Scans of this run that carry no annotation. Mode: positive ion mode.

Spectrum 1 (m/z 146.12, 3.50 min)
strong (>30%): 105.10 119.96 129.98
medium (5-30%): 71.93 75.91 85.90 87.88 100.16 101.91 103.14 103.85 106.95 112.22 115.88 126.86 127.39 129.38 130.93 134.87 135.97 138.32 139.23
weak (<5%): 69.94 81.03 86.97 115.12 118.03 121.28

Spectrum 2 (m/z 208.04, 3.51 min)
strong (>30%): 166.87 190.08
medium (5-30%): 110.85 126.14 131.12 134.79 148.34 149.04 151.02 164.00 166.34 173.04 179.84 181.15 184.96 190.97 196.20 208.09
weak (<5%): 88.13 116.07 149.96 163.26 172.05 182.95 198.51

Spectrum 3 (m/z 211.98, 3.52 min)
strong (>30%): 171.02 194.01 195.12 212.08
medium (5-30%): 82.96 86.05 96.65 100.01 109.09 126.12 134.24 148.16 160.82 165.07 167.01 168.11 170.19 173.92 175.01 176.10 183.95 184.87 188.89 191.24 193.08 194.56 197.30 200.09

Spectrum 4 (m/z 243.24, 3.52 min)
strong (>30%): 198.08
medium (5-30%): 126.99 197.07 201.96 225.13
weak (<5%): 143.12 163.01 199.13 201.00 226.06 242.92

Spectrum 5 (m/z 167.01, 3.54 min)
strong (>30%): 125.83
medium (5-30%): 110.97 120.97 140.05 148.96 149.99
weak (<5%): 120.11 143.72 167.05

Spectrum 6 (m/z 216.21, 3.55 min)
strong (>30%): 169.86 170.98 174.86 198.06 199.06
medium (5-30%): 75.03 83.90 120.32 142.88 145.00 146.08 158.14 159.99 165.02 172.21 180.07 187.98 195.00 196.01 216.09
weak (<5%): 70.94 86.88 125.79 136.27 141.66 156.86 166.15 173.29

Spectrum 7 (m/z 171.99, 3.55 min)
strong (>30%): 88.90 125.86
medium (5-30%): 71.83 89.94 115.94 129.97 154.01 155.08 172.02
weak (<5%): 72.93 88.02 127.19 128.99 130.91 143.84 145.18 151.39

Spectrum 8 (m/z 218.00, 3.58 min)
strong (>30%): 176.79 190.14 201.02
medium (5-30%): 72.99 110.82 131.03 135.20 149.03 155.00 158.03 171.92 173.04 174.16 175.91 188.40 191.12 194.79 196.95 199.07 200.04 203.13 208.48 218.11
weak (<5%): 105.23 145.94 181.94 183.03 185.21

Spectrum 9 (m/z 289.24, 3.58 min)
strong (>30%): 270.99
medium (5-30%): 145.01 158.94 172.17 191.02 217.10 223.14 229.13 236.09 243.02 246.65 247.16 247.79 252.81 256.90 267.62 289.27
weak (<5%): 116.22 165.19 212.73 215.89 221.28 227.07 230.04 244.74 248.98 261.20 268.88

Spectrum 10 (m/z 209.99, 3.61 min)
strong (>30%): 168.93 173.92 192.11 192.96 210.26
medium (5-30%): 106.90 123.13 126.42 127.16 129.97 152.98 154.04 165.91 167.34 167.92 171.89 173.00 181.06 182.20 183.23 187.04 191.05 194.19 195.01 201.18
weak (<5%): 88.11 137.08 164.16

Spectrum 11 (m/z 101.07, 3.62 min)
strong (>30%): 59.85 82.89
medium (5-30%): 58.97 73.00 73.86 83.96 89.01
weak (<5%): 56.99 72.07 80.01 98.45 100.74

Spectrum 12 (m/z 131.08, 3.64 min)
strong (>30%): 84.83 89.90 112.90 113.91
medium (5-30%): 85.94 86.93 100.93 109.84 130.99
weak (<5%): 73.92 74.85 87.95 102.97

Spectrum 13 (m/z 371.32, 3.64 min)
strong (>30%): 128.90 146.93 240.84 259.08
medium (5-30%): 110.87 258.35 291.04 291.78 324.81 332.97 342.89 353.23
weak (<5%): 133.07 168.99 239.54 293.95 311.12 314.87 318.20 353.98 355.32 356.76

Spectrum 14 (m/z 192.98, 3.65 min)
strong (>30%): 151.81
medium (5-30%): 118.88 174.18 175.00
weak (<5%): 116.99 147.00 148.96 165.06 176.04

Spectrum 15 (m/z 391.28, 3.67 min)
strong (>30%): 148.90 150.00 151.06 166.89 167.74 212.11 281.09 322.42 375.19
medium (5-30%): 169.03 195.09 199.09 257.98 261.39 261.95 262.83 275.82 279.16 280.12 293.74 304.10 331.08 341.91 351.90 356.98 367.73 376.31 384.42

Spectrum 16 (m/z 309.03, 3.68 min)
strong (>30%): 173.10 252.82 263.02 267.92 270.82 272.88 291.05 300.37
medium (5-30%): 119.11 129.88 143.04 219.07 224.06 226.71 231.17 234.93 238.90 248.87 265.18 266.28 267.06 273.94 277.23 285.81 290.36 292.04
weak (<5%): 122.92 197.20

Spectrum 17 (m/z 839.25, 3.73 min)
strong (>30%): 425.30 506.08 596.02 668.07 749.09 749.77
medium (5-30%): 381.00 434.31 525.16 543.05 585.07 586.11 587.09 587.61 596.76 668.83 677.16 677.78 705.16 740.26 740.92 747.06 758.05 803.31
weak (<5%): 738.82 819.53

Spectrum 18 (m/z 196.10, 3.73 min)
strong (>30%): 154.82 160.99 177.94 179.21
medium (5-30%): 83.98 94.97 105.00 118.84 135.11 138.10 149.97 150.90 153.92 167.87 178.70 196.09
weak (<5%): 70.06 81.03 98.03 109.04 109.82 114.13 120.96 139.36 140.07 149.22 167.12 184.18

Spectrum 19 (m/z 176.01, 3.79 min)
strong (>30%): 129.80 134.64 157.90 158.97
medium (5-30%): 88.84 104.06 116.00 117.98 130.96 133.93 148.03 149.06 157.22 163.41 176.13
weak (<5%): 83.14 93.95 96.82 97.94 103.01 115.10 118.96 127.88 131.85 132.76 133.32 145.15 152.07

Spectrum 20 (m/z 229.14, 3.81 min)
strong (>30%): 116.02 211.04
medium (5-30%): 69.75 86.03 128.96 146.93 186.99 187.87 193.10
weak (<5%): 96.91 110.99 141.00 151.15 179.12 182.95 184.22 201.08 212.20 229.11

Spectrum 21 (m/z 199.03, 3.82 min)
strong (>30%): 68.87 80.98 82.92 94.97 96.96 99.92 107.01 110.95 157.93 181.02 199.13
medium (5-30%): 66.99 70.96 72.03 78.98 81.86 84.82 85.85 93.05 108.95 113.88 120.93 125.02 128.07 134.99 156.20 163.00 180.09

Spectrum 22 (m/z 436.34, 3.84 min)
strong (>30%): 391.99
medium (5-30%): 280.03 390.98 419.24
weak (<5%): 218.99 243.06 260.80 314.75 373.08 428.25

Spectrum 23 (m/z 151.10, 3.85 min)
strong (>30%): 88.84 109.88 129.81 130.36 133.05
medium (5-30%): 107.00 138.91 139.47 150.97
weak (<5%): 95.03 109.03 111.14 123.04 138.26

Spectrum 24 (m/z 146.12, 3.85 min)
strong (>30%): 85.89 117.97 127.88 128.97
medium (5-30%): 55.67 58.91 73.01 85.10 99.96 101.97 104.03 114.89 116.84 125.09 134.58 136.58 146.10
weak (<5%): 59.94 71.97 74.16 86.45 97.95 112.04 114.08 119.12 129.59 143.22

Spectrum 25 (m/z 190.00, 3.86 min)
strong (>30%): 148.83 171.95 173.11
medium (5-30%): 117.10 127.14 145.92 147.06 148.00 162.01 166.99 168.99 169.62 177.83 190.02
weak (<5%): 87.95 91.07 129.02 132.01 133.15 144.09 155.04 157.95 163.35 180.65

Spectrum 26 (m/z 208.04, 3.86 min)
strong (>30%): 166.95 190.05 191.09
medium (5-30%): 149.10 152.04 161.10 165.96 174.14 179.98 181.17 184.95 208.30
weak (<5%): 98.06 107.91 115.88 124.75 133.11 138.03 162.12 163.20 165.25 174.87 189.34 200.03

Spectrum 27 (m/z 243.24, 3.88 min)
strong (>30%): 198.09
medium (5-30%): 127.07 201.86 225.08
weak (<5%): 81.00 116.99 199.04 201.04 225.72

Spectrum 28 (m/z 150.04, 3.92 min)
strong (>30%): 129.33 131.92 138.17
medium (5-30%): 105.95 133.00 150.01
weak (<5%): 87.97 146.78

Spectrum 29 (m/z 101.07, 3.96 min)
strong (>30%): 58.75 59.84 82.89
medium (5-30%): 72.94 73.89 84.10 91.47
weak (<5%): 55.96 58.01 71.91

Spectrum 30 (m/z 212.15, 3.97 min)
strong (>30%): 195.07
medium (5-30%): 170.95 193.99 212.00
weak (<5%): 139.92 152.00 169.96 175.60 184.16 184.92 203.02

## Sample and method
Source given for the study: sea water
Acquired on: TSQ Vantage (Thermo Scientific)
Sample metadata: method: reverse phase LC, TSQ Vantage SRM, ESI; setting: coastal bay, surface water; material: surface seawater
Title: MetaboLights MTBLS293 - GNPS Metabolites from surface seawater collected in Narragansett Bay
